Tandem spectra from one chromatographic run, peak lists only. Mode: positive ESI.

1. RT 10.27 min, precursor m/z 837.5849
837.593 0.82
835.466 0.05
834.682 0.06
834.605 0.06
411.248 0.08
376.231 0.05
362.235 0.07
361.240 0.19
360.236 1.00
329.220 0.05
328.201 0.04
207.106 0.05
166.071 0.06

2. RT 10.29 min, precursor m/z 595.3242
595.329 1.00
593.275 0.59
569.291 0.03
567.298 0.10
566.288 0.03
534.255 0.09
533.253 0.20
523.300 0.06
522.302 0.08
505.225 0.04
493.258 0.03
479.246 0.05
476.258 0.02
462.235 0.03
461.230 0.06
460.222 0.05
422.239 0.04
421.238 0.12

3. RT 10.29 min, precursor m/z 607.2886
607.293 1.00
605.265 0.01
604.364 0.01
592.272 0.01
579.292 0.02
578.246 0.03
564.277 0.01
562.250 0.01
561.235 0.02
550.254 0.05
537.278 0.02
536.273 0.05
535.270 0.17
534.259 0.11
533.256 0.24
521.247 0.02
520.243 0.02
519.236 0.02
517.265 0.01
506.227 0.01
505.225 0.02
489.265 0.02
488.260 0.01
487.257 0.02
477.227 0.02
473.231 0.01
463.215 0.01
462.237 0.02
461.235 0.04
460.227 0.04
456.237 0.01
448.223 0.01
447.215 0.05
435.245 0.02
434.252 0.01
308.146 0.02

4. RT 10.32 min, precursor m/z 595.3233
595.327 1.00
593.275 0.52
593.174 0.03
592.355 0.03
568.296 0.08
567.290 0.11
566.289 0.06
565.320 0.03
547.245 0.03
535.300 0.05
535.257 0.03
534.257 0.15
533.253 0.20
524.307 0.04
523.301 0.04
522.296 0.18
520.242 0.03
508.277 0.03
507.262 0.03
506.229 0.05
505.219 0.04
495.272 0.04
493.253 0.03
480.251 0.05
479.248 0.05
476.252 0.08
466.234 0.03
461.233 0.03
460.225 0.03
446.208 0.02
434.251 0.03
422.246 0.09
421.237 0.15
407.216 0.05
278.324 0.03
155.107 0.05

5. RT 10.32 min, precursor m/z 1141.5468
609.300 0.04
608.291 0.30
607.292 0.61
537.277 0.06
536.273 0.42
535.268 1.00

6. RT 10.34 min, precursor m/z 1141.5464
609.295 0.10
608.294 0.33
607.291 0.75
537.277 0.10
536.272 0.43
535.270 1.00

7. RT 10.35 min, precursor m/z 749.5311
749.536 1.00
746.507 0.05
745.561 0.07
579.317 0.05
480.260 0.08
334.234 0.07
201.159 0.05
184.076 0.10

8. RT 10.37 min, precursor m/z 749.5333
749.536 1.00
747.473 0.07
745.598 0.05
611.290 0.04
577.519 0.08
530.352 0.06
367.187 0.07
184.072 0.05
157.100 0.06

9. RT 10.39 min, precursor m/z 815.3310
443.128 0.06
442.132 0.11
441.131 0.50
440.134 0.22
439.132 1.00
172.115 0.28
116.051 0.11

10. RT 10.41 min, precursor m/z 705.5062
705.509 1.00
703.502 0.05
701.549 0.07
667.226 0.04
661.397 0.04
535.270 0.07
372.222 0.04
339.242 0.04
224.111 0.04
184.070 0.05

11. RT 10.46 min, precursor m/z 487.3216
487.324 1.00
485.346 0.29
484.313 0.07
480.326 0.08
447.332 0.05
433.311 0.10
431.340 0.12
363.282 0.10
334.152 0.09
283.213 0.10
269.202 0.09
256.185 0.10
255.184 0.18
229.176 0.07
213.140 0.06
204.157 0.14
203.155 0.82
201.139 0.06
186.131 0.13
177.069 0.09
152.874 0.08
138.050 0.08
137.097 0.06
133.103 0.11
128.056 0.07
119.084 0.11
111.094 0.09
106.073 0.05
105.068 0.19

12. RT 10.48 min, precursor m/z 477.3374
477.337 1.00
439.126 0.05
391.336 0.05
390.751 0.07
382.302 0.05
381.292 0.07
344.725 0.07
334.143 0.07
291.214 0.07
235.219 0.09
204.156 0.05
203.152 0.16
186.123 0.10
173.096 0.05
169.169 0.28
161.133 0.09
119.085 0.04
117.068 0.05

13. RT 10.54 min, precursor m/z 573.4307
573.430 1.00
571.461 0.14
571.164 0.06
570.373 0.08
562.394 0.08
551.313 0.08
481.321 0.08
350.685 0.11
330.666 0.08
200.131 0.06
188.061 0.07
90.106 0.09

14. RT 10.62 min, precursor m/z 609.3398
609.347 1.00
607.288 0.12
582.308 0.08
581.313 0.20
547.224 0.04
531.231 0.04
530.280 0.07
523.297 0.08
522.301 0.08
508.306 0.04
507.276 0.04
501.224 0.04
495.276 0.05
479.296 0.06
476.257 0.04
437.249 0.05
422.230 0.04
421.241 0.12
324.145 0.07
241.111 0.05
161.133 0.05
147.115 0.09
133.084 0.05

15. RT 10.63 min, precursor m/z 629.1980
629.202 0.77
627.531 0.11
627.492 0.06
627.259 0.15
627.201 1.00
626.365 0.15
626.289 0.14
625.294 0.14
613.164 0.06
558.179 0.07
557.182 0.10
556.165 0.06
555.181 0.09
543.215 0.08
541.147 0.10
540.151 0.18
539.171 0.06
527.127 0.12
526.131 0.11
525.139 0.14
516.212 0.06
515.196 0.06
499.205 0.11
497.156 0.12
496.150 0.21
495.226 0.09
495.149 0.20
494.148 0.47
484.147 0.23
483.141 0.46
482.150 0.24
481.145 0.58
466.125 0.06
272.210 0.09
188.050 0.09
175.103 0.09

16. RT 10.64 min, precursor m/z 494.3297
494.331 1.00
492.344 0.07
491.332 0.07
472.884 0.06
462.352 0.09
461.345 0.08
447.334 0.07
432.339 0.08
431.346 0.05
418.149 0.06
375.295 0.06
364.279 0.10
363.290 0.05
311.293 0.07
301.172 0.06
283.215 0.08
270.200 0.12
269.203 0.27
259.150 0.09
255.184 0.09
229.171 0.09
224.112 0.10
204.153 0.18
203.154 0.93
201.140 0.07
187.151 0.06
187.126 0.06
186.127 0.26
151.120 0.11
144.079 0.06
143.082 0.07
138.111 0.06
133.101 0.08
119.086 0.21
107.086 0.11
105.069 0.37

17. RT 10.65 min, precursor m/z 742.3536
742.358 0.44
727.355 0.04
726.343 0.09
725.353 0.48
724.482 0.05
724.349 1.00
721.472 0.04
698.355 0.05
668.327 0.05
652.322 0.09
651.320 0.16
650.313 0.11
636.322 0.09
635.316 0.13
634.319 0.38
625.310 0.06
623.331 0.06
622.317 0.07
596.342 0.05
594.324 0.11
557.231 0.05
513.230 0.07
504.245 0.05
503.240 0.08
502.233 0.08
501.232 0.13
488.216 0.08
487.211 0.05
485.231 0.06
477.222 0.06
475.208 0.04
465.229 0.12
311.267 0.05
184.074 0.04
123.115 0.08
95.072 0.05

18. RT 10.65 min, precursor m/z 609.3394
609.340 1.00
607.386 0.08
607.292 0.06
582.321 0.05
581.311 0.21
563.309 0.06
554.857 0.04
554.282 0.06
553.636 0.06
553.292 0.05
552.275 0.09
533.359 0.05
533.266 0.05
523.309 0.07
522.298 0.09
493.260 0.08
479.232 0.09
476.239 0.04
465.231 0.05
435.264 0.06
421.242 0.16
283.259 0.05
263.138 0.06
251.129 0.06
200.129 0.06

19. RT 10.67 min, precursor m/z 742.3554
742.359 0.30
727.350 0.05
726.352 0.13
725.354 0.51
724.349 1.00
669.366 0.04
653.316 0.07
652.316 0.15
651.318 0.24
650.319 0.05
637.314 0.05
636.326 0.06
635.319 0.31
634.318 0.50
624.332 0.08
623.320 0.09
622.317 0.15
595.332 0.05
581.343 0.05
529.237 0.04
511.202 0.04
505.244 0.04
504.240 0.05
503.240 0.09
502.233 0.06
501.224 0.22
488.218 0.08
487.218 0.06
486.245 0.05
485.233 0.07
476.238 0.07
466.244 0.06
465.229 0.09
448.265 0.05
447.249 0.04
421.240 0.05

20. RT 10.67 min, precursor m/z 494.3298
494.333 1.00
462.342 0.05
461.362 0.05
448.339 0.08
431.339 0.06
364.281 0.05
334.146 0.07
302.171 0.07
291.172 0.05
270.201 0.11
269.202 0.17
255.183 0.05
204.163 0.10
203.154 0.69
187.144 0.05
175.102 0.08
145.105 0.06
139.062 0.06
132.097 0.06
129.073 0.08
119.090 0.05
117.074 0.05
110.072 0.08
105.071 0.26
76.888 0.09

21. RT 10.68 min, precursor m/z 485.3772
485.382 1.00
483.361 0.06
483.282 0.08
482.276 0.07
363.269 0.13
360.225 0.07
360.140 0.08
301.012 0.08
269.202 0.12
229.173 0.11
227.159 0.08
203.155 0.13
166.069 0.08
123.075 0.13
109.100 0.06
106.071 0.12
105.072 0.07

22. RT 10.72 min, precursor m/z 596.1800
596.185 1.00
594.489 0.08
581.138 0.06
571.194 0.08
570.188 0.09
569.166 0.06
568.194 0.16
553.171 0.07
552.309 0.06
552.178 0.09
551.308 0.07
551.180 0.06
550.176 0.09
542.204 0.10
539.144 0.07
524.138 0.06
523.150 0.09
508.131 0.06
498.146 0.07
497.154 0.08
496.152 0.25
495.158 0.12
494.153 0.26
493.152 0.07
493.117 0.06
339.216 0.06
283.200 0.07
215.106 0.06
211.264 0.06
203.140 0.09
196.121 0.08
194.112 0.06
175.150 0.07
171.089 0.07
155.116 0.07
147.118 0.10

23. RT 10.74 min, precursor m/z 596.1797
596.184 1.00
593.408 0.09
593.284 0.08
582.455 0.15
580.138 0.09
578.525 0.09
577.284 0.13
570.193 0.28
569.191 0.12
568.182 0.27
563.154 0.07
552.173 0.17
550.182 0.22
549.294 0.07
534.142 0.08
523.312 0.12
509.120 0.06
498.167 0.11
497.162 0.07
496.151 0.32
495.156 0.15
494.154 0.50
493.106 0.14
483.147 0.08
480.132 0.10
469.158 0.06
468.124 0.11
467.890 0.08
467.127 0.07
466.123 0.13
380.398 0.07
251.186 0.07
185.105 0.07
178.076 0.07
147.119 0.06
133.098 0.06

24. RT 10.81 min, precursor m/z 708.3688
708.372 0.85
705.481 0.07
692.372 0.18
691.370 0.49
690.362 1.00
634.322 0.07
618.338 0.14
617.338 0.26
616.328 0.13
607.335 0.10
602.347 0.07
601.336 0.25
600.336 0.63
591.344 0.09
590.347 0.08
588.328 0.14
564.369 0.09
562.358 0.09
547.370 0.08
546.349 0.12
532.245 0.07
521.328 0.09
503.242 0.23
502.232 0.12
501.230 0.18
475.214 0.07
466.231 0.11
465.220 0.18
456.387 0.08
401.856 0.09
385.243 0.09
374.290 0.08
358.272 0.08
188.061 0.09
184.080 0.12
133.088 0.08

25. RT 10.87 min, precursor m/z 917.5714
917.571 1.00
915.598 0.20
915.579 0.17
914.543 0.22
677.967 0.11
641.274 0.17
640.290 0.30
639.281 0.43
625.334 0.16
607.248 0.20
581.281 0.17
579.258 0.58
577.278 0.20
566.233 0.12
565.956 0.13
565.234 0.16
537.233 0.12
480.251 0.22
281.201 0.17
203.159 0.17

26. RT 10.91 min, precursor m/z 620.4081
620.409 1.00
618.549 0.11
618.430 0.22
618.380 0.08
617.938 0.05
617.413 0.07
617.331 0.05
610.414 0.05
594.220 0.08
593.207 0.15
557.402 0.08
552.360 0.08
550.268 0.11
435.723 0.06
391.256 0.11
390.248 0.06
381.246 0.07
339.284 0.06
255.212 0.06
221.148 0.13
220.078 0.05
199.132 0.10

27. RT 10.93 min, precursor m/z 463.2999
463.303 1.00
461.316 0.04
460.853 0.05
460.319 0.09
427.380 0.04
362.328 0.04
360.322 0.09
353.198 0.05
246.964 0.04
219.094 0.07
181.001 0.06
178.999 0.04
134.099 0.05
105.073 0.04

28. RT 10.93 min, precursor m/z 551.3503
551.354 1.00
549.482 0.07
549.341 0.53
548.392 0.06
542.398 0.07
538.971 0.07
460.234 0.08
440.239 0.07
433.730 0.08
396.817 0.08
379.212 0.05
378.198 0.05
377.193 0.11
369.806 0.08
306.146 0.06
282.146 0.08
225.073 0.11
221.130 0.11
207.064 0.10
197.133 0.05
196.077 0.08
185.087 0.07
183.058 0.05
171.111 0.06
168.069 0.07
167.074 0.14
140.077 0.07
139.078 0.13
69.932 0.08

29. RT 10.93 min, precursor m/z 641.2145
641.222 1.00
639.514 0.07
639.315 0.07
639.283 0.11
638.293 0.08
638.254 0.07
614.180 0.07
571.207 0.07
570.192 0.07
569.195 0.08
568.190 0.14
557.182 0.07
546.259 0.11
542.158 0.06
541.145 0.07
540.151 0.12
539.147 0.11
496.154 0.22
495.155 0.27
494.153 0.60
484.149 0.13
483.142 0.14
482.149 0.16
481.145 0.46
469.720 0.06
469.121 0.07
467.123 0.08
453.120 0.07
391.247 0.20
390.245 0.31
372.230 0.09
293.714 0.07
157.105 0.07
147.081 0.07
143.086 0.10
133.099 0.09

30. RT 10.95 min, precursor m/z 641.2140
641.217 1.00
639.308 0.11
638.305 0.22
637.298 0.07
620.298 0.06
613.187 0.06
569.181 0.04
568.188 0.08
560.269 0.12
559.275 0.06
558.185 0.05
557.175 0.09
556.179 0.10
555.181 0.15
553.159 0.05
546.257 0.05
545.267 0.04
541.151 0.08
540.157 0.09
539.150 0.11
510.170 0.06
498.158 0.04
497.155 0.07
496.151 0.24
495.156 0.20
494.151 0.71
484.147 0.10
483.145 0.24
482.147 0.17
481.146 0.38
480.954 0.05
469.135 0.05
468.121 0.04
466.123 0.04
465.230 0.04
390.249 0.11

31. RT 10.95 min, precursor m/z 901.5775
901.581 1.00
899.540 0.06
898.588 0.08
872.072 0.09
870.563 0.07
810.560 0.06
625.298 0.06
624.290 0.09
623.286 0.41
622.273 0.14
592.270 0.33
591.260 0.59
565.264 0.11
564.269 0.11
563.268 0.23
561.240 0.13
560.251 0.09
559.230 0.09
558.229 0.08
546.381 0.08
546.245 0.06
541.230 0.06
537.396 0.08
533.259 0.06
532.237 0.07
531.230 0.28
486.242 0.09
464.307 0.14
463.297 0.24
459.212 0.10
351.171 0.05
215.187 0.08
184.073 0.09
133.062 0.08

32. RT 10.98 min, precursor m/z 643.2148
643.216 0.45
641.430 0.05
641.218 1.00
640.313 0.22
639.299 0.10
627.207 0.06
626.484 0.06
622.309 0.08
613.185 0.11
570.192 0.10
568.190 0.19
560.262 0.05
557.175 0.11
556.173 0.07
555.181 0.07
554.173 0.07
541.150 0.08
540.160 0.09
539.144 0.10
499.156 0.09
497.155 0.14
496.152 0.29
495.157 0.20
494.154 0.53
484.143 0.08
483.142 0.18
482.144 0.20
481.144 0.38
480.150 0.05
477.245 0.07
468.124 0.06
453.104 0.07
391.246 0.07
390.244 0.16
372.243 0.06
156.085 0.05

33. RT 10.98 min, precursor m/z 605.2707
605.276 1.00
603.413 0.13
603.249 0.06
588.504 0.05
560.234 0.06
559.232 0.14
541.233 0.06
534.282 0.05
533.247 0.09
532.248 0.09
531.238 0.12
518.247 0.05
515.243 0.15
505.260 0.08
500.206 0.09
499.207 0.08
487.241 0.09
487.205 0.08
486.232 0.14
485.225 0.13
477.252 0.08
476.265 0.09
476.223 0.10
475.214 0.13
462.265 0.06
460.224 0.06
325.260 0.08
271.233 0.08
232.129 0.06
142.934 0.08

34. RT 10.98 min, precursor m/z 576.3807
576.385 1.00
574.408 0.15
573.901 0.14
573.458 0.07
573.420 0.06
566.905 0.07
565.898 0.09
561.282 0.11
461.325 0.08
461.228 0.08
451.778 0.08
374.246 0.05
358.259 0.08
243.153 0.10
199.123 0.09
157.100 0.09
155.063 0.09
144.078 0.08
139.944 0.08
133.088 0.11

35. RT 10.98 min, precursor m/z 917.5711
917.575 1.00
789.984 0.19
645.268 0.26
640.280 0.46
639.281 0.54
598.391 0.17
581.279 0.22
580.269 0.32
579.258 0.68
566.254 0.15
565.244 0.26
553.276 0.15
552.274 0.25
547.234 0.17
537.223 0.15
521.241 0.25
493.337 0.22
491.285 0.25

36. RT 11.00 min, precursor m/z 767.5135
767.519 1.00
765.623 0.09
765.490 0.18
764.441 0.06
763.612 0.06
763.448 0.05
746.208 0.07
667.393 0.06
613.317 0.06
533.348 0.07
508.318 0.06
507.304 0.06
475.330 0.09
463.298 0.06
432.346 0.06
363.284 0.13
259.147 0.12
205.102 0.05
204.155 0.08
203.153 0.39
195.002 0.06
185.131 0.08
183.120 0.05
171.118 0.05
163.053 0.05
161.136 0.05
145.109 0.09
143.083 0.06
142.076 0.06
133.098 0.05
129.072 0.05
125.100 0.06
119.085 0.09
117.081 0.06
105.069 0.18
97.015 0.06

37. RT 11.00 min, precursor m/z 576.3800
576.385 1.00
574.690 0.09
574.402 0.19
574.324 0.12
573.909 0.11
573.456 0.13
573.415 0.09
573.378 0.09
566.387 0.06
565.398 0.11
561.286 0.12
544.744 0.09
467.272 0.06
408.304 0.07
304.154 0.09
298.179 0.09
221.137 0.14
215.184 0.08
165.089 0.08
144.073 0.07
133.067 0.09
132.071 0.08

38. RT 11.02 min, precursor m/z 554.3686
554.371 1.00
552.390 0.09
552.286 0.07
551.892 0.09
551.353 0.08
543.882 0.07
543.370 0.11
538.246 0.05
537.395 0.05
535.520 0.07
524.277 0.06
459.349 0.05
428.264 0.05
424.281 0.05
341.178 0.07
298.173 0.08
278.289 0.06
259.224 0.07
255.224 0.07
243.157 0.07
241.064 0.06
239.179 0.05
239.053 0.10
221.133 0.08
210.124 0.13
195.066 0.05
189.167 0.07
177.124 0.08
177.048 0.07
169.053 0.07
149.135 0.07

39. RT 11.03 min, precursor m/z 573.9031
573.901 1.00
571.716 0.25
571.457 0.77
570.536 0.28
565.901 0.35
565.450 0.25
565.395 0.53
558.453 0.24
505.301 0.23
422.320 0.25
421.240 0.16
406.254 0.27
221.140 0.32
218.982 0.53
210.112 0.24

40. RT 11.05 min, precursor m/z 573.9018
573.909 0.48
571.422 1.00
570.612 0.20
566.399 0.13
565.393 0.42
559.422 0.13
520.255 0.12
460.240 0.11
439.257 0.18
418.235 0.17
304.191 0.13
292.183 0.17
239.060 0.13
218.978 0.13
200.139 0.13
177.117 0.17
165.091 0.12

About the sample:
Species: Cyanobacteria
Acquired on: maXis
Preparation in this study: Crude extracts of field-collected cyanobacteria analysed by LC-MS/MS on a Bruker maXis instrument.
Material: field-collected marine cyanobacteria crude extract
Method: maXis LC-MS/MS
Project: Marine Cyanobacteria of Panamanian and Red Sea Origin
